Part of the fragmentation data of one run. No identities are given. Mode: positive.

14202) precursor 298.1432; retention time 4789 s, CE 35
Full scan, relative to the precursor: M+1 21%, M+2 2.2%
(229.189, 1)
(228.057, 46)
(227.051, 100)
(199.084, 1)
(151.107, 2)
(150.052, 6)
(97.919, 8)

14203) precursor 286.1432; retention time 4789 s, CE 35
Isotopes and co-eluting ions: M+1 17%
(202.011, 71)
(200.997, 100)
(174.108, 1)
(173.115, 2)
(134.955, 3)

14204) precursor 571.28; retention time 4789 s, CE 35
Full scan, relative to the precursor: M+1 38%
(562.580, 1)
(286.148, 100)
(201.109, 6)

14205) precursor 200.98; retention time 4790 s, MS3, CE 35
(173.017, 55)
(171.065, 100)
(161.110, 1)
(158.898, 17)
(145.023, 1)
(143.027, 60)
(127.207, 1)
(115.019, 16)
(94.418, 1)

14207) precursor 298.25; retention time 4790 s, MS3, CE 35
(228.198, 3)
(227.139, 100)
(210.900, 5)
(199.319, 2)
(168.948, 6)
(161.223, 2)
(150.094, 16)
(97.828, 15)

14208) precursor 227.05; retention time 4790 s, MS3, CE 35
(209.092, 5)
(199.020, 100)
(197.097, 65)
(169.080, 23)
(141.015, 3)

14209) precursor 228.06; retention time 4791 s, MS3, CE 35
(210.098, 6)
(200.121, 100)
(199.209, 9)
(198.120, 66)
(197.187, 6)
(182.288, 1)
(170.088, 26)
(169.104, 5)
(142.145, 4)
(141.054, 2)

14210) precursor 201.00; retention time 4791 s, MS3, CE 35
(173.043, 54)
(170.925, 100)
(159.023, 20)
(144.951, 1)
(142.928, 62)
(126.895, 2)
(117.001, 1)
(114.964, 13)

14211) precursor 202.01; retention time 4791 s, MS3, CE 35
(174.077, 58)
(173.136, 4)
(172.070, 100)
(170.998, 7)
(159.891, 9)
(145.962, 1)
(144.030, 38)
(143.090, 14)
(116.008, 14)
(115.128, 8)

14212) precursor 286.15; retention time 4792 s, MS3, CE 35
(215.309, 2)
(201.035, 100)
(173.099, 5)
(135.024, 2)

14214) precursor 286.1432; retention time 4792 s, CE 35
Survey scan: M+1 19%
(201.092, 100)
(173.094, 1)
(134.971, 2)

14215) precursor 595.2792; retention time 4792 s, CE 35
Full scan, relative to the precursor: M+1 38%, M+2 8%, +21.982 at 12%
(579.995, 6)
(577.651, 19)
(569.323, 6)
(568.345, 14)
(567.484, 38)
(414.284, 7)
(402.457, 8)
(299.198, 61)
(298.237, 100)
(226.974, 9)

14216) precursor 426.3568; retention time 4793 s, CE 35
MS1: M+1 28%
(382.455, 19)
(367.334, 100)
(311.193, 34)
(297.104, 29)
(283.194, 47)
(269.190, 45)
(265.302, 71)
(255.142, 40)
(247.264, 37)
(241.190, 17)

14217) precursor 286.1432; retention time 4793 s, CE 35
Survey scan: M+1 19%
(201.998, 58)
(201.009, 100)
(172.979, 1)
(136.014, 1)
(134.971, 3)

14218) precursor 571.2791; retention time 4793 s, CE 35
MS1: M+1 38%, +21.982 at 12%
(553.578, 3)
(552.623, 4)
(539.551, 3)
(524.936, 1)
(509.171, 3)
(486.135, 1)
(485.108, 3)
(465.995, 2)
(286.133, 100)
(201.067, 11)

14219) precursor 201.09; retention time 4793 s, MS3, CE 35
(173.000, 80)
(170.979, 100)
(159.041, 15)
(143.008, 69)
(126.957, 1)
(115.000, 13)

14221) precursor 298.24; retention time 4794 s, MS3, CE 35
(238.871, 6)
(229.253, 4)
(227.019, 100)
(186.857, 3)
(161.249, 1)
(150.182, 3)
(107.922, 3)
(97.872, 13)

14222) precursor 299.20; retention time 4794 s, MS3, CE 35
(270.055, 9)
(228.174, 100)
(227.276, 65)
(99.300, 5)
(98.088, 3)

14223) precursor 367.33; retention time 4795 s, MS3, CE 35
(311.250, 20)
(297.207, 92)
(283.206, 85)
(269.119, 46)
(265.237, 100)
(247.377, 79)
(179.097, 15)
(166.962, 23)
(162.705, 35)
(135.113, 42)

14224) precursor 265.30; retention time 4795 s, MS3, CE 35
(247.248, 100)
(191.185, 19)
(163.040, 11)
(135.250, 9)
(121.203, 4)
(95.043, 10)

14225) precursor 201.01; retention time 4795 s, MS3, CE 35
(172.934, 49)
(171.050, 100)
(158.977, 10)
(142.937, 66)
(116.967, 1)
(114.874, 16)

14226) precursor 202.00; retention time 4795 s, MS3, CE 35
(174.044, 49)
(173.077, 11)
(171.927, 100)
(160.084, 17)
(143.960, 37)
(142.903, 13)
(126.928, 2)
(118.145, 3)
(115.931, 2)
(114.938, 4)

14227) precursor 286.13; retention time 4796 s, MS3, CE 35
(201.082, 100)
(135.107, 4)

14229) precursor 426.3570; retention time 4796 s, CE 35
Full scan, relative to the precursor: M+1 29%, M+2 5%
(367.279, 100)
(311.131, 42)
(297.228, 38)
(283.144, 34)
(269.192, 29)
(265.313, 73)
(255.222, 22)
(247.300, 38)
(241.179, 19)
(181.093, 16)

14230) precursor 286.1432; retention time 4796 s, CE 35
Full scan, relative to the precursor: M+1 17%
(201.998, 45)
(200.988, 100)
(173.050, 2)
(135.018, 3)

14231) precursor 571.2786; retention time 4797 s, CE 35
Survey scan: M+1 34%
(553.281, 4)
(528.476, 2)
(510.667, 2)
(486.316, 1)
(440.927, 3)
(411.287, 3)
(371.313, 2)
(311.252, 1)
(286.150, 100)
(201.121, 11)

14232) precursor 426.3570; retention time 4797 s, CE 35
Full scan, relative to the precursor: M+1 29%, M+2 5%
(368.232, 39)
(367.304, 100)
(311.144, 29)
(297.120, 42)
(283.118, 53)
(269.074, 28)
(266.263, 26)
(265.227, 90)
(255.135, 31)
(247.304, 48)

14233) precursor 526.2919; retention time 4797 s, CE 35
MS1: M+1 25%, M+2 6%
(508.222, 100)
(483.339, 2)
(465.189, 1)
(385.286, 48)
(354.398, 1)
(311.360, 7)
(293.350, 4)
(283.349, 1)
(227.240, 2)

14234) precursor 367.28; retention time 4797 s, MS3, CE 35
(311.299, 48)
(297.163, 54)
(283.180, 79)
(265.220, 100)
(255.031, 35)
(247.260, 55)
(241.164, 9)
(223.298, 9)
(166.952, 15)
(103.306, 23)

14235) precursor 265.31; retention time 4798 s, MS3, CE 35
(247.282, 100)
(218.718, 11)
(191.142, 15)
(163.111, 28)
(151.167, 55)
(148.798, 15)
(139.051, 12)
(108.802, 16)
(83.005, 28)
(80.903, 10)

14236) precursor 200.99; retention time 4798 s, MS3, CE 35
(173.043, 62)
(171.663, 1)
(170.982, 100)
(158.935, 14)
(142.926, 61)
(114.916, 10)

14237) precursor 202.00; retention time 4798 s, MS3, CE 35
(174.043, 74)
(172.042, 100)
(171.403, 16)
(159.882, 21)
(144.034, 55)
(143.055, 10)
(128.316, 1)
(115.975, 18)
(115.003, 4)

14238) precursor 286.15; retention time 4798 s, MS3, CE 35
(215.240, 2)
(201.019, 100)
(173.138, 2)
(134.961, 4)

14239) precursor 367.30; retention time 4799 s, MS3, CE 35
(311.262, 44)
(297.280, 43)
(283.254, 26)
(269.197, 31)
(265.237, 100)
(255.167, 11)
(247.232, 81)
(240.985, 22)
(213.063, 10)
(194.996, 12)

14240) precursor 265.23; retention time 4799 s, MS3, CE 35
(247.266, 100)
(177.183, 21)
(165.256, 30)
(149.027, 20)
(143.031, 8)
(135.390, 23)
(134.664, 7)
(127.164, 7)
(111.055, 22)
(94.901, 19)

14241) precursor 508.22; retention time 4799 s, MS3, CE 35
(465.272, 91)
(421.322, 30)
(401.404, 21)
(382.888, 17)
(354.470, 41)
(311.261, 100)
(293.233, 67)
(223.301, 26)
(199.324, 21)
(197.198, 16)

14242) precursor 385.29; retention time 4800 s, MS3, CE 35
(367.536, 47)
(295.381, 47)
(251.406, 45)
(213.267, 47)
(197.169, 100)
(184.960, 81)
(180.684, 37)
(171.158, 40)
(143.268, 65)
(118.970, 40)

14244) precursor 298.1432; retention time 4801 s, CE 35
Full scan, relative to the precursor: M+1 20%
(229.035, 2)
(227.016, 100)
(199.095, 1)
(150.077, 3)
(97.856, 5)

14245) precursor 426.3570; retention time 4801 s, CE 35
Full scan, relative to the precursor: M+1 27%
(367.302, 100)
(311.185, 37)
(297.257, 37)
(283.228, 34)
(269.212, 22)
(265.301, 72)
(255.082, 36)
(247.305, 70)
(240.982, 13)
(181.047, 15)

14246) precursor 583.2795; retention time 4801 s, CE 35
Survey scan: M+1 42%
(568.574, 9)
(566.336, 10)
(565.241, 29)
(548.266, 7)
(402.161, 6)
(343.224, 6)
(298.257, 100)
(297.307, 6)
(286.127, 43)
(227.094, 9)

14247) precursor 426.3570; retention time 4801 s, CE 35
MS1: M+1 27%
(368.276, 89)
(367.358, 100)
(311.215, 64)
(297.161, 50)
(284.254, 49)
(283.144, 61)
(270.260, 41)
(269.140, 47)
(265.271, 87)
(247.255, 48)

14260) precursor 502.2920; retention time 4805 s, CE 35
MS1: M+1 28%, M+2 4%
(484.226, 100)
(459.292, 3)
(441.368, 10)
(361.390, 54)
(287.351, 7)
(269.190, 3)
(203.205, 1)

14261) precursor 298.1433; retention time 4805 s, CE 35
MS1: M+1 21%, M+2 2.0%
(229.155, 1)
(227.060, 100)
(150.089, 5)
(97.980, 6)

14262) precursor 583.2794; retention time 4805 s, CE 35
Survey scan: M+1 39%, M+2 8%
(568.258, 22)
(566.417, 7)
(565.394, 42)
(547.247, 4)
(415.129, 3)
(402.236, 10)
(343.011, 13)
(298.170, 100)
(286.272, 44)
(227.143, 12)

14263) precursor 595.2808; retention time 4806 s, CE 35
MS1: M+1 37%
(580.414, 3)
(577.496, 10)
(568.394, 7)
(567.397, 100)
(566.775, 6)
(414.369, 5)
(309.266, 4)
(308.182, 3)
(298.191, 25)
(227.050, 6)

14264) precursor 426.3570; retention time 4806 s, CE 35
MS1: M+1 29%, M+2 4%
(368.290, 44)
(367.264, 100)
(311.111, 35)
(297.181, 55)
(283.185, 47)
(269.213, 41)
(266.227, 25)
(265.194, 71)
(255.123, 31)
(247.186, 54)

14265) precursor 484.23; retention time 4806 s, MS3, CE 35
(466.500, 6)
(441.277, 100)
(330.443, 14)
(287.297, 40)
(269.359, 35)
(259.329, 5)
(245.278, 3)
(199.358, 3)
(154.999, 3)
(149.249, 3)

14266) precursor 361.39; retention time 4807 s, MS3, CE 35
(287.283, 25)
(283.519, 12)
(269.275, 92)
(227.070, 11)
(203.133, 100)
(201.248, 16)
(175.201, 13)
(171.139, 35)
(146.927, 12)
(117.054, 18)

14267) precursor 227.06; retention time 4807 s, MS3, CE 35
(209.110, 6)
(199.116, 100)
(197.004, 64)
(181.112, 1)
(171.016, 2)
(169.097, 29)
(140.880, 2)

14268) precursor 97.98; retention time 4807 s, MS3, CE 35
(70.076, 100)
(54.700, 47)

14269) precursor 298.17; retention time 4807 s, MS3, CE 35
(236.357, 1)
(227.000, 100)
(201.250, 2)
(197.095, 4)
(169.296, 1)
(150.056, 2)
(148.954, 1)
(97.896, 11)

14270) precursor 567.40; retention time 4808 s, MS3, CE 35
(552.209, 35)
(550.481, 20)
(549.365, 36)
(539.373, 47)
(523.328, 30)
(495.347, 17)
(494.242, 11)
(416.271, 32)
(386.318, 100)
(304.213, 32)

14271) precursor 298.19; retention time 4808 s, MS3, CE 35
(227.104, 100)
(149.956, 8)
(97.906, 11)

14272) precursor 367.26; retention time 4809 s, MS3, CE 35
(297.183, 43)
(283.279, 100)
(269.281, 41)
(265.149, 45)
(255.032, 54)
(247.125, 49)
(227.339, 19)
(157.136, 33)
(150.798, 14)
(111.117, 25)

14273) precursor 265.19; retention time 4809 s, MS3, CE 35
(247.227, 100)
(223.370, 8)
(163.232, 28)
(136.971, 12)
(135.177, 20)
(125.192, 11)
(110.983, 8)
(109.091, 31)
(96.993, 19)
(94.968, 26)

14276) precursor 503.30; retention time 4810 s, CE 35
(485.232, 100)
(484.261, 42)
(442.243, 6)
(441.288, 5)
(362.257, 38)
(361.329, 24)
(288.311, 2)
(287.211, 3)
(270.340, 4)
(269.257, 3)

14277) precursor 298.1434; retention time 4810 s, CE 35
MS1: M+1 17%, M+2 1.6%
(227.028, 100)
(199.046, 1)
(150.089, 4)
(97.895, 5)

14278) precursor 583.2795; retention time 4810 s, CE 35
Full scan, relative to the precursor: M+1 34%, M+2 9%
(569.214, 9)
(568.209, 46)
(566.407, 11)
(565.442, 59)
(564.469, 7)
(402.342, 8)
(343.254, 14)
(298.245, 100)
(297.084, 11)
(286.173, 63)

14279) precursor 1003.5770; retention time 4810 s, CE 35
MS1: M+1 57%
(988.432, 3)
(985.417, 3)
(973.441, 7)
(958.646, 4)
(858.493, 6)
(836.317, 12)
(727.436, 3)
(502.193, 100)
(484.541, 24)
(361.432, 3)

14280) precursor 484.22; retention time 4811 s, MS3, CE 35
(467.224, 3)
(466.221, 3)
(441.282, 100)
(361.277, 4)
(330.313, 11)
(299.260, 3)
(287.280, 42)
(269.302, 25)
(231.043, 3)
(155.028, 5)

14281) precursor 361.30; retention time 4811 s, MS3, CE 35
(287.371, 46)
(269.298, 100)
(213.220, 28)
(203.213, 68)
(199.189, 39)
(197.231, 21)
(174.825, 22)
(171.091, 19)
(156.988, 26)
(130.927, 20)

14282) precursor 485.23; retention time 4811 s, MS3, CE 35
(467.251, 5)
(442.235, 100)
(441.401, 40)
(331.197, 31)
(288.370, 40)
(287.549, 37)
(270.373, 12)
(269.145, 13)
(246.139, 7)
(204.237, 6)

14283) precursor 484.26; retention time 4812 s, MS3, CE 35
(466.343, 4)
(441.324, 100)
(343.185, 3)
(332.237, 3)
(330.356, 20)
(287.294, 43)
(269.351, 50)
(267.184, 3)
(259.298, 5)
(245.446, 6)

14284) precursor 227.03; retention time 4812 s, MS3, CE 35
(209.124, 7)
(199.019, 100)
(196.992, 76)
(171.152, 1)
(168.964, 28)
(141.078, 2)

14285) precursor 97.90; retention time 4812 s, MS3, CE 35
(81.135, 18)
(70.085, 13)
(55.059, 100)

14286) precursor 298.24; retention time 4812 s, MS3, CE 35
(271.014, 2)
(239.516, 1)
(227.125, 100)
(176.285, 2)
(149.972, 3)
(149.093, 1)
(97.991, 3)

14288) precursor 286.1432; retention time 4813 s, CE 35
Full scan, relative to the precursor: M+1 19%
(200.994, 100)
(173.021, 1)
(134.998, 2)

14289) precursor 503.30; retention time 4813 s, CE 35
(485.242, 100)
(484.255, 63)
(459.125, 2)
(442.241, 9)
(441.278, 4)
(362.422, 40)
(361.328, 30)
(288.322, 4)
(287.324, 3)
(269.240, 4)

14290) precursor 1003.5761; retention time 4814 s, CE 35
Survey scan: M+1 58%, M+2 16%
(755.281, 1)
(678.443, 3)
(502.922, 3)
(502.188, 100)
(484.225, 4)
(361.282, 4)
(287.334, 4)

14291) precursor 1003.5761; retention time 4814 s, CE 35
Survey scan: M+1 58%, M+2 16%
(963.548, 46)
(708.373, 6)
(503.394, 100)
(502.231, 56)
(484.415, 27)
(459.166, 29)
(361.196, 18)

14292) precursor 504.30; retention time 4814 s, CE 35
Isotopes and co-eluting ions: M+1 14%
(486.238, 100)
(485.279, 93)
(484.326, 6)
(461.291, 3)
(460.197, 4)
(443.138, 6)
(442.151, 8)
(363.358, 39)
(362.286, 47)
(361.317, 13)

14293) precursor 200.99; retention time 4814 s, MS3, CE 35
(191.470, 1)
(173.051, 67)
(171.021, 100)
(159.038, 15)
(143.039, 74)
(127.149, 1)
(116.901, 2)
(114.897, 11)

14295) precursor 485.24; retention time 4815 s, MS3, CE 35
(442.241, 100)
(441.503, 38)
(331.377, 21)
(288.338, 25)
(287.312, 14)
(270.331, 26)
(269.337, 7)
(259.447, 5)
(204.226, 5)
(190.208, 4)

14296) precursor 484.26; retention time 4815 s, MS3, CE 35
(441.354, 100)
(386.582, 5)
(371.283, 4)
(361.423, 5)
(330.296, 18)
(287.283, 47)
(269.246, 21)
(258.970, 7)
(199.455, 5)
(186.057, 4)

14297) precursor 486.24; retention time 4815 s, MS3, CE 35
(443.303, 100)
(442.344, 21)
(373.371, 5)
(332.494, 18)
(289.301, 25)
(288.317, 10)
(287.221, 22)
(271.151, 29)
(269.564, 9)
(130.228, 5)

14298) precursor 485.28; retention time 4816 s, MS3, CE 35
(442.227, 100)
(441.102, 6)
(357.042, 6)
(332.313, 6)
(331.027, 27)
(288.248, 52)
(270.315, 22)
(269.270, 10)
(202.110, 7)
(164.283, 8)

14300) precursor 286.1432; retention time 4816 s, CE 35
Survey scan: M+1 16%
(201.042, 100)
(135.006, 2)

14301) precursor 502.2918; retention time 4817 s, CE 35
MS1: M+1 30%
(485.263, 100)
(484.249, 56)
(442.257, 10)
(441.413, 7)
(362.390, 40)
(361.326, 32)
(288.239, 5)
(287.292, 5)
(270.205, 3)
(269.300, 4)

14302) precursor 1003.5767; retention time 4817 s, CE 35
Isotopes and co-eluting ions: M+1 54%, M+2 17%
(988.566, 3)
(985.171, 3)
(942.402, 5)
(659.388, 2)
(502.293, 100)
(484.125, 16)
(441.265, 4)
(361.141, 2)

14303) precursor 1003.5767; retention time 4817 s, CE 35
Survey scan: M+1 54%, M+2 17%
(986.564, 5)
(967.600, 10)
(926.782, 18)
(805.278, 3)
(503.326, 15)
(502.322, 100)
(501.692, 17)
(485.335, 24)
(484.300, 8)
(440.898, 26)

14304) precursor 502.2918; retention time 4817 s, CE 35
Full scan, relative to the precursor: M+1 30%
(486.259, 100)
(485.435, 46)
(484.362, 5)
(443.405, 10)
(442.447, 7)
(363.328, 40)
(362.311, 19)
(361.337, 13)
(289.355, 3)
(271.270, 4)

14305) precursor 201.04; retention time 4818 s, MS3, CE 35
(173.060, 37)
(171.003, 100)
(159.010, 15)
(145.147, 2)
(142.992, 52)
(130.945, 1)
(117.037, 2)
(114.962, 12)

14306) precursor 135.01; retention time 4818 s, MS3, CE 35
(123.082, 100)
(116.375, 55)

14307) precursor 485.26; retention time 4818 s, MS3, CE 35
(442.306, 100)
(441.303, 34)
(372.312, 7)
(331.391, 21)
(330.443, 12)
(288.226, 44)
(287.089, 13)
(270.334, 24)
(269.134, 10)
(260.098, 9)

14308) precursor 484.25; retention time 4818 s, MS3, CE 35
(441.213, 100)
(361.280, 4)
(331.305, 6)
(330.328, 20)
(287.234, 59)
(283.378, 3)
(269.248, 40)
(259.449, 6)
(199.199, 7)
(173.041, 3)

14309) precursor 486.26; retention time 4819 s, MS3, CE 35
(469.219, 9)
(443.355, 100)
(442.367, 15)
(332.250, 14)
(289.120, 16)
(288.293, 25)
(287.274, 25)
(271.177, 15)
(270.306, 11)
(269.228, 17)

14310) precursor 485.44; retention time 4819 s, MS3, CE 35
(442.382, 100)
(374.577, 22)
(361.587, 17)
(356.487, 19)
(332.278, 67)
(331.392, 17)
(330.261, 36)
(313.141, 21)
(261.210, 25)
(260.305, 15)

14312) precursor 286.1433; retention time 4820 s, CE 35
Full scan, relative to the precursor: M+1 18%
(200.980, 100)
(172.963, 1)
(135.067, 2)

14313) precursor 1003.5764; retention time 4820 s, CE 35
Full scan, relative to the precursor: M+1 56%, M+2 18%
(872.883, 8)
(801.233, 10)
(729.352, 20)
(663.567, 5)
(603.180, 14)
(503.177, 24)
(502.293, 100)
(485.226, 13)
(286.154, 4)

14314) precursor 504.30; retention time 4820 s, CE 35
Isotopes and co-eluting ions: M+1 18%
(486.319, 100)
(485.232, 17)
(484.318, 5)
(443.339, 6)
(363.317, 32)
(362.329, 13)
(361.331, 10)
(289.346, 4)
(288.356, 3)
(270.292, 2)

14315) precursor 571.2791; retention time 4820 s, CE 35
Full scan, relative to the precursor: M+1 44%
(553.372, 4)
(552.477, 3)
(529.459, 2)
(485.956, 1)
(485.095, 2)
(422.389, 1)
(312.963, 1)
(286.246, 100)
(201.067, 5)

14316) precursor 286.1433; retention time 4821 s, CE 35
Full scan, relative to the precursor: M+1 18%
(202.007, 45)
(201.010, 100)
(173.035, 1)
(134.966, 3)

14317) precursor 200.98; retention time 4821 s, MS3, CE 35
(185.679, 1)
(172.966, 55)
(170.959, 100)
(159.011, 16)
(145.116, 3)
(143.004, 69)
(116.858, 1)
(115.009, 12)

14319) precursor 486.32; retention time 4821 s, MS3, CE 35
(468.507, 10)
(443.375, 100)
(442.339, 31)
(344.152, 9)
(332.392, 17)
(289.357, 26)
(288.355, 18)
(287.348, 14)
(271.548, 18)
(269.583, 16)

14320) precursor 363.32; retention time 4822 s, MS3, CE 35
(303.514, 25)
(289.181, 70)
(271.516, 100)
(270.393, 44)
(269.320, 35)
(204.147, 31)
(203.239, 37)
(197.223, 28)
(171.938, 26)
(105.030, 30)

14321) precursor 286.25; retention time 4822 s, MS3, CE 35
(203.341, 1)
(201.039, 100)
(173.119, 2)
(134.859, 4)
(83.698, 1)

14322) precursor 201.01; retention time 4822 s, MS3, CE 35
(172.990, 55)
(171.062, 100)
(159.066, 17)
(144.916, 1)
(142.931, 59)
(114.905, 16)

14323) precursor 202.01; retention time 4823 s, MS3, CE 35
(174.047, 68)
(173.099, 15)
(172.032, 100)
(171.045, 8)
(159.960, 18)
(145.821, 4)
(143.952, 69)
(143.260, 20)
(115.971, 10)
(114.995, 8)

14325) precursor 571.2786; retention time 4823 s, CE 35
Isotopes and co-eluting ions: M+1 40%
(561.591, 2)
(552.001, 1)
(511.485, 2)
(502.163, 1)
(499.485, 2)
(485.038, 2)
(481.028, 3)
(376.687, 2)
(286.203, 100)
(201.088, 7)

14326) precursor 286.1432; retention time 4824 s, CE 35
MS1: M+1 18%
(202.037, 57)
(201.007, 100)
(135.079, 2)

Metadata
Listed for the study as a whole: food metagenome, blank sample
MS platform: LTQ-FT (Thermo Fisher Scientific)
This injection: organism: food metagenome; food: Pork sausage Vienna
Title: Untargeted metabolome analysis of foods using LC-MS (1)
Repository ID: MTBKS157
